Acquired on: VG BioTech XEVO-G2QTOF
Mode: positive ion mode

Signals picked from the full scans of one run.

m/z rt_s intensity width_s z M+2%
195.066 290 6.5e2 3 - -
564.254 290 9.4e2 2 - -
1083.488 291 1.1e3 1 - -
460.316 291 7.9e2 2 - -
441.202 291 6.9e2 1 - -
309.220 291 1.6e3 3 - -
1262.650 291 1.5e3 2 1 -
612.314 291 1.1e3 1 - -
422.189 291 8.8e2 2 - -
301.215 291 6.9e2 3 - -
207.136 291 6.9e2 2 - -
556.271 291 6.7e2 1 - -
585.343 291 1.2e3 3 - -
406.283 291 9.3e2 3 - -
387.269 291 5.8e2 1 - -
626.303 291 1.1e3 1 1 -
285.220 291 7.0e2 5 - -
299.236 291 6.9e2 4 - -
591.280 291 7.5e2 1 - -
556.278 291 5.9e2 1 - -
423.199 291 1.6e3 1 - -
1248.670 291 9.4e2 2 1 -
1067.520 291 7.9e2 1 - -
739.356 291 6.1e2 1 1 -
1050.510 292 1.0e3 2 - -
502.263 292 9.2e2 2 1 -
432.219 292 6.5e2 2 1 -
403.177 292 5.5e2 2 - -
916.431 292 6.7e2 2 - -
1071.512 292 5.6e2 2 - -
915.415 292 1.0e3 2 - -
499.178 292 7.1e2 1 - -
457.297 292 6.7e2 1 - -
1002.469 292 6.2e2 2 - -
956.400 292 6.0e2 1 - -
595.294 292 5.9e2 3 - -
328.233 292 5.6e2 1 - -
137.096 292 8.9e2 4 - -
462.230 292 7.5e2 1 - -
1249.658 292 6.9e2 1 1 -
